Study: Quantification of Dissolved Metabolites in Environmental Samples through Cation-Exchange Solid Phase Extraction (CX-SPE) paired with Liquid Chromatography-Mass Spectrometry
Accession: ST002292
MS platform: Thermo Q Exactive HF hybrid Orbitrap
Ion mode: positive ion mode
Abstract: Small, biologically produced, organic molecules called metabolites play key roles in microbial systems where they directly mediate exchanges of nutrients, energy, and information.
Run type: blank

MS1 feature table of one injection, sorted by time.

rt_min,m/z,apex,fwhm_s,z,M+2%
11.03,180.113,1.7e4,32,-,-
11.03,217.107,1.5e4,10,-,-
11.05,154.097,6.2e4,6,-,-
11.05,142.098,6.1e4,7,-,-
11.05,168.113,4.9e4,8,-,-
11.05,139.098,4.8e4,6,-,-
11.05,116.082,4.8e4,6,-,-
11.05,274.910,2.6e4,48,-,-
11.05,227.139,1.6e4,30,-,-
11.06,134.081,1.6e4,26,-,-
11.06,177.113,1.5e4,11,-,-
11.08,216.096,1.5e4,10,-,-
11.09,179.074,9.1e4,12,-,-
11.09,144.928,8.5e4,52,-,-
11.09,98.985,1.6e4,56,-,-
11.16,168.946,6.0e4,42,-,-
11.16,315.301,1.6e4,18,-,-
11.16,135.044,1.6e4,54,-,-
11.17,159.113,2.3e4,18,-,-
11.17,381.110,1.6e4,8,-,-
11.22,141.077,1.7e4,7,-,-
11.24,132.077,7.1e4,12,-,-
11.24,139.098,3.8e4,12,-,-
11.24,130.134,3.5e4,7,-,-
11.24,133.064,2.7e4,36,-,-
11.24,102.075,2.4e4,10,-,-
11.24,74.080,2.2e4,7,-,-
11.24,154.086,1.9e4,9,-,-
11.24,183.124,1.8e4,8,-,-
11.24,157.109,1.8e4,7,-,-
11.24,167.129,1.7e4,6,-,-
11.25,155.093,2.0e4,7,-,-
11.27,158.096,1.6e4,17,-,-
11.27,73.065,1.6e4,38,-,-
11.30,412.993,1.9e4,28,-,-
11.32,397.020,9.4e4,20,-,-
11.32,474.997,4.5e4,21,-,-
11.32,419.001,2.7e4,12,-,-
11.33,67.030,1.5e4,12,-,-
11.35,194.045,3.0e4,13,-,-
11.35,133.064,2.7e4,26,-,-
11.35,608.107,2.4e4,23,-,-
11.37,564.144,3.5e4,18,-,-
11.37,678.996,1.8e4,56,-,-
11.38,203.053,3.3e4,36,-,-
11.38,586.125,2.2e4,21,-,-
11.38,371.092,1.7e4,25,-,-
11.38,454.978,1.7e4,11,-,-
11.40,77.039,1.5e4,5,-,-
11.41,141.066,1.8e4,52,-,-
11.43,141.047,8.0e4,31,-,-
11.43,352.059,5.8e4,21,-,-
11.43,355.060,3.7e4,18,-,-
11.43,112.040,1.9e4,142,-,-
11.43,246.134,1.5e4,25,-,-
11.45,431.033,1.3e5,14,1,-
11.45,278.903,1.3e5,83,-,-
11.45,193.095,1.2e5,19,1,-
11.45,453.015,9.2e4,17,1,-
11.45,323.057,8.0e4,108,-,-
11.45,261.121,2.2e4,28,-,-
11.45,478.865,2.1e4,39,-,-
11.45,509.010,1.9e4,12,-,-
11.45,148.097,1.9e4,70,-,-
11.45,664.102,1.8e4,10,-,-
11.45,140.037,1.8e4,22,-,-
11.45,407.050,1.8e4,8,-,-
11.46,400.888,8.0e4,63,1,-
11.46,245.079,6.8e4,49,-,-
11.46,291.069,4.5e4,11,-,-
11.46,396.917,4.3e4,17,-,-
11.46,352.909,4.1e4,11,-,-
11.46,382.877,3.5e4,33,-,-
11.46,338.870,3.3e4,39,-,-
11.46,399.891,2.5e4,29,-,-
11.46,266.173,2.5e4,57,-,-
11.46,250.178,2.2e4,52,-,-
11.46,397.398,2.2e4,89,-,-
11.46,227.201,2.0e4,24,-,-
11.46,108.081,1.8e4,27,-,-
11.46,176.092,1.8e4,20,-,-
11.46,135.055,1.7e4,57,-,-
11.46,351.991,1.7e4,11,-,-
11.46,420.120,1.6e4,29,-,-
11.46,530.992,1.6e4,7,-,-
11.46,210.113,1.6e4,14,-,-
11.48,106.050,1.3e5,13,-,-
11.48,140.057,4.3e4,17,-,-
11.48,416.848,3.2e4,14,-,-
11.48,474.894,2.9e4,14,-,-
11.48,413.266,2.5e4,51,-,-
11.48,349.994,2.2e4,33,-,-
11.48,210.998,2.0e4,18,-,-
11.48,225.087,1.7e4,11,-,-
11.48,360.324,1.7e4,14,-,-
11.48,274.932,1.6e4,8,-,-
11.49,316.189,2.9e4,48,-,-
11.49,486.020,1.6e4,7,-,-
11.49,458.846,1.5e4,14,-,-
11.51,114.103,3.3e4,12,-,-
